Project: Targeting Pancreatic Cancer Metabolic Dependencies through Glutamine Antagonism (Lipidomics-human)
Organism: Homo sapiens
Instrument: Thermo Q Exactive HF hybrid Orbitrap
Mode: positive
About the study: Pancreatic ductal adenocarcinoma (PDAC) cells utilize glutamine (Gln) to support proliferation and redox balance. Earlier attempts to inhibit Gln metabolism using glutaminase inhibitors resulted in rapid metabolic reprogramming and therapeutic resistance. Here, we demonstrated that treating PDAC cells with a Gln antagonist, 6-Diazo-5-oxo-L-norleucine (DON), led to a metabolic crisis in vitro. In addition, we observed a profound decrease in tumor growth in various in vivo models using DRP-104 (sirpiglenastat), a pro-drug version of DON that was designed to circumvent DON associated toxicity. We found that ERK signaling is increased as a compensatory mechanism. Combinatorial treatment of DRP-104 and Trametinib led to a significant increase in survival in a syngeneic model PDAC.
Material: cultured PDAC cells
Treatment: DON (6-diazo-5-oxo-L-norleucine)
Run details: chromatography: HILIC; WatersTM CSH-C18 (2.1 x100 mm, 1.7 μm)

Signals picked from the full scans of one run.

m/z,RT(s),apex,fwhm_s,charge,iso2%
165.051,671,1.1e5,22,1,-
180.979,671,4.5e4,13,-,-
200.023,671,4.0e4,18,-,-
158.997,671,3.0e4,16,-,-
219.018,671,2.5e4,13,-,-
181.029,673,1.4e5,13,-,-
184.046,673,7.5e4,13,-,-
98.976,673,5.1e4,16,-,-
391.101,673,4.0e4,16,-,-
233.076,673,2.4e4,13,-,-
90.092,674,1.8e5,23,-,-
172.060,674,4.7e4,16,-,-
212.053,674,2.7e4,8,-,-
124.024,674,2.5e4,14,-,-
406.131,675,6.3e4,20,-,-
344.032,677,8.9e4,9,-,-
328.054,677,4.4e4,10,-,-
331.142,677,2.3e4,14,-,-
121.470,678,8.5e4,8,-,-
169.986,678,8.0e4,16,-,-
358.170,678,7.9e4,18,-,-
546.181,678,4.7e4,10,-,-
228.962,678,2.8e4,12,-,-
469.046,678,2.6e4,7,-,-
125.997,679,5.5e4,11,-,-
77.778,679,4.8e4,6,-,-
202.071,679,3.9e4,15,-,-
189.018,679,3.6e4,15,-,-
413.997,679,3.3e4,7,-,-
172.116,679,3.3e4,14,-,-
123.066,679,2.3e4,12,-,-
246.022,681,9.3e4,14,-,-
204.995,681,8.9e4,12,-,-
108.012,681,6.9e4,14,-,-
92.017,681,5.1e4,16,-,-
251.036,681,4.8e4,10,-,-
467.136,681,4.4e4,14,-,-
146.654,681,3.1e4,15,-,-
93.602,681,2.9e4,20,-,-
147.500,681,2.7e4,11,-,-
189.001,681,2.3e4,8,-,-
148.073,682,1.9e5,11,-,-
152.032,682,1.5e5,16,-,-
77.766,682,7.2e4,12,-,-
230.044,682,6.9e4,12,-,-
167.049,682,6.6e4,15,-,-
168.069,682,3.5e4,15,-,-
155.982,682,3.3e4,36,-,-
160.181,682,3.2e4,14,-,-
310.037,682,3.1e4,8,-,-
143.048,682,2.9e4,15,-,-
132.102,684,1.7e5,43,-,-
126.047,684,9.4e4,12,-,-
121.514,684,9.2e4,8,-,-
77.733,684,6.7e4,18,-,-
226.050,684,5.9e4,14,-,-
77.778,684,5.4e4,11,-,-
121.537,684,5.2e4,12,-,-
203.276,684,4.9e4,27,-,-
170.062,684,4.6e4,14,-,-
127.022,684,4.3e4,14,-,-
197.008,684,3.6e4,18,-,-
382.315,684,3.3e4,14,-,-
118.123,684,2.6e4,12,-,-
169.097,684,2.5e4,12,-,-
294.060,684,2.5e4,12,-,-
121.514,685,1.1e5,5,-,-
77.767,685,1.0e5,10,-,-
77.743,685,9.3e4,5,-,-
471.051,685,5.5e4,14,-,-
210.072,685,4.8e4,10,-,-
77.778,685,4.4e4,14,-,-
455.074,685,3.3e4,14,-,-
105.954,685,2.9e4,20,-,-
143.011,685,2.9e4,19,-,-
130.933,685,2.4e4,26,-,-
127.019,685,2.3e4,14,-,-
77.766,686,7.6e4,13,-,-
166.065,686,6.8e4,49,-,-
485.977,686,6.3e4,12,-,-
235.913,686,4.0e4,8,-,-
284.196,686,3.6e4,31,-,-
311.021,686,3.4e4,7,-,-
252.072,686,3.3e4,14,-,-
495.018,686,2.8e4,12,-,-
130.967,686,2.5e4,25,-,-
121.470,688,1.3e5,12,-,-
346.037,688,1.0e5,38,-,-
77.744,688,1.0e5,9,-,-
121.493,688,9.3e4,8,-,-
77.733,688,6.9e4,11,-,-
121.449,688,5.8e4,23,-,-
121.503,688,3.9e4,37,-,-
121.427,688,3.3e4,15,-,-
77.755,688,3.1e4,11,-,-
112.040,688,2.8e4,16,-,-
146.688,688,2.4e4,12,-,-
309.089,689,1.5e5,16,-,-
131.047,689,1.4e5,19,-,-
332.076,689,5.8e4,15,-,-
121.521,689,3.9e4,41,-,-
85.052,689,3.7e4,12,-,-
98.995,689,3.3e4,18,-,-
77.771,689,3.2e4,21,-,-
212.151,690,9.1e4,19,-,-
100.022,690,4.7e4,18,-,-
252.108,690,4.7e4,14,-,-
129.699,690,4.1e4,22,-,-
149.083,690,3.9e4,14,-,-
77.801,690,2.5e4,12,-,-
129.727,690,2.4e4,18,-,-
145.014,690,2.4e4,16,-,-
121.471,692,1.5e5,13,-,-
77.768,692,1.5e5,5,-,-
121.494,692,1.4e5,8,-,-
77.745,692,1.3e5,7,-,-
332.068,692,1.2e5,17,-,-
80.050,692,1.1e5,21,-,-
121.538,692,7.9e4,9,-,-
411.030,692,7.6e4,23,-,-
145.986,692,7.0e4,33,-,-
142.032,692,5.1e4,16,-,-
77.756,692,4.4e4,9,-,-
130.403,692,4.2e4,14,-,-
347.242,692,2.3e4,18,-,-
121.515,693,2.0e5,8,-,-
77.744,693,1.5e5,12,-,-
77.779,693,9.4e4,8,-,-
477.112,693,7.1e4,14,1,-
361.182,693,6.5e4,12,-,-
355.042,693,5.7e4,15,-,-
519.053,693,5.0e4,11,-,-
415.025,693,5.0e4,5,-,-
352.054,693,4.7e4,16,-,-
359.023,693,3.9e4,6,-,-
93.479,693,3.4e4,47,-,-
365.104,694,1.6e5,16,1,-
117.066,694,1.2e5,14,-,-
251.000,694,1.1e5,19,-,-
212.150,694,9.0e4,31,-,-
291.064,694,6.7e4,20,-,-
147.635,694,6.1e4,12,-,-
339.064,694,5.7e4,12,-,-
121.507,694,5.3e4,14,-,-
121.428,694,5.2e4,24,-,-
148.488,694,5.0e4,12,-,-
515.072,694,4.7e4,8,-,-
90.071,694,4.4e4,15,-,-
521.052,694,3.9e4,9,-,-
163.988,694,3.6e4,5,-,-
129.700,694,3.5e4,12,-,-
653.120,694,3.5e4,9,-,-
349.117,694,3.1e4,8,-,-
348.043,694,3.0e4,15,-,-
329.965,694,2.8e4,14,-,-
215.094,694,2.3e4,20,-,-
77.768,696,2.0e5,13,-,-
233.059,696,1.9e5,26,-,-
121.473,696,1.8e5,7,-,-
107.066,696,1.6e5,13,-,-
121.494,696,1.6e5,11,-,-
493.090,696,1.3e5,15,-,-
77.734,696,1.2e5,14,-,-
121.450,696,1.2e5,13,-,-
121.539,696,1.1e5,18,-,-
212.039,696,1.0e5,25,-,-
162.022,696,9.8e4,24,-,-
133.061,696,8.2e4,15,-,-
480.113,696,8.2e4,11,-,-
85.042,696,7.5e4,19,-,-
149.031,696,6.7e4,12,-,-
148.489,696,6.7e4,16,-,-
226.038,696,6.5e4,11,-,-
103.956,696,5.9e4,201,-,-
121.505,696,5.4e4,21,-,-
147.668,696,5.2e4,16,-,-
214.099,696,5.1e4,24,-,-
244.165,696,4.9e4,20,-,-
148.455,696,4.8e4,15,-,-
319.080,696,4.7e4,5,-,-
77.757,696,4.6e4,15,-,-
413.027,696,4.5e4,19,-,-
357.026,696,4.0e4,11,-,-
391.986,696,3.0e4,15,-,-
216.226,696,2.9e4,27,-,-
77.745,697,2.0e5,6,-,-
340.027,697,1.5e5,23,-,-
485.984,697,1.2e5,16,-,-
439.141,697,1.0e5,15,-,-
517.057,697,1.0e5,12,-,-
252.082,697,9.4e4,19,-,-
268.060,697,8.9e4,18,-,-
212.040,697,8.7e4,11,-,-
147.634,697,8.7e4,15,-,-
192.024,697,8.2e4,19,-,-
361.055,697,7.7e4,11,-,-
153.071,697,7.6e4,9,-,-
186.007,697,7.2e4,18,-,-
76.022,697,6.9e4,23,-,-
519.178,697,6.4e4,15,-,-
